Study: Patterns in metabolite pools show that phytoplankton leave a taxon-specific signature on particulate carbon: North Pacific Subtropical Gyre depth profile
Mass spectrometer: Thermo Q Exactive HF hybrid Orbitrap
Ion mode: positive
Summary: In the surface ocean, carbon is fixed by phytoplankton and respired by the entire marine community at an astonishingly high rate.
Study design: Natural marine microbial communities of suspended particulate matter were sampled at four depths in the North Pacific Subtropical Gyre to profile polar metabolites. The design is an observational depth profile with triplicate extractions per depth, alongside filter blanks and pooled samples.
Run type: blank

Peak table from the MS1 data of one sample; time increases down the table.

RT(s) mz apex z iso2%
702 284.295 6.0e4 - -
702 180.180 5.9e4 - -
702 271.227 5.9e4 - -
702 233.154 5.8e4 - -
702 277.180 5.7e4 - -
702 306.251 5.6e4 - -
702 194.195 5.2e4 - -
702 332.263 4.9e4 - -
705 195.123 9.8e4 - -
706 94.547 7.0e4 - -
706 504.311 1.3e5 1 12
706 307.257 2.7e5 - -
706 195.123 1.5e5 - -
706 313.144 1.3e5 - -
706 256.264 1.2e5 - -
706 299.258 9.3e4 - -
707 481.235 8.9e4 1 -
707 284.331 6.3e4 1 -
707 441.242 1.8e5 1 11
707 476.280 1.3e5 1 -
707 459.253 7.2e4 1 -
708 95.050 5.9e4 - -
710 309.267 6.2e4 - -
711 199.988 3.6e5 1 -
711 195.123 1.1e5 - -
713 519.370 6.6e4 2 -
713 94.546 6.0e4 - -
714 425.288 3.3e5 1 -
714 409.314 1.3e5 1 -
714 403.306 9.6e4 1 -
714 420.332 2.6e5 1 -
714 171.138 9.5e4 1 -
714 195.123 1.1e5 - -
714 448.364 6.0e4 1 -
716 367.218 1.9e5 1 -
716 366.211 9.9e4 - -
717 270.316 6.9e4 1 -
717 94.546 5.8e4 - -
718 171.138 7.3e4 - -
718 95.050 6.2e4 - -
719 311.286 4.5e5 - -
719 195.123 1.9e5 1 -
719 314.301 1.6e5 - -
719 310.279 1.5e5 - -
719 403.306 8.7e4 - -
719 299.258 8.0e4 - -
719 441.242 7.7e4 1 -
719 271.227 6.4e4 - -
719 163.076 6.2e4 - -
719 256.264 5.9e4 - -
721 94.546 6.1e4 - -
721 334.279 4.0e5 1 -
721 388.199 1.2e5 1 -
721 372.226 7.3e4 1 -
723 156.991 1.0e5 - -
723 195.123 1.0e5 - -
724 548.391 1.0e5 2 -
724 94.546 7.0e4 - -
724 199.988 3.4e5 - -
725 156.991 1.0e5 - -
726 95.050 5.5e4 - -
726 609.340 1.5e5 1 8
727 604.385 1.5e5 1 7
727 593.367 9.3e4 1 -
727 94.546 6.2e4 - -
728 334.279 1.8e5 - -
728 308.263 1.7e5 1 -
728 313.298 1.4e5 - -
728 312.292 1.3e5 - -
728 156.991 9.4e4 - -
728 311.286 5.3e4 - -
731 430.390 5.3e4 1 -
734 577.412 1.3e5 2 -
734 94.546 6.2e4 - -
735 156.991 9.5e4 - -
736 271.275 2.9e5 1 -
739 94.547 6.5e4 - -
742 94.546 6.1e4 - -
743 284.295 7.2e4 1 -
743 606.433 1.3e5 2 -
749 223.989 3.3e5 - -
749 132.035 5.4e4 - -
750 156.991 9.1e4 - -
750 95.050 5.3e4 - -
750 169.141 4.9e4 - -
751 94.546 6.0e4 - -
751 215.090 5.7e4 - -
752 635.454 1.4e5 2 -
752 554.177 6.7e4 1 32
754 312.677 7.5e4 - -
758 180.022 5.7e4 - -
759 156.991 9.2e4 - -
760 664.474 1.3e5 2 -
761 94.546 5.7e4 - -
763 384.348 1.8e5 1 -
764 338.342 9.5e4 1 -
764 94.547 5.0e4 - -
767 94.546 5.6e4 - -
768 194.118 4.4e5 - -
768 156.991 8.6e4 - -
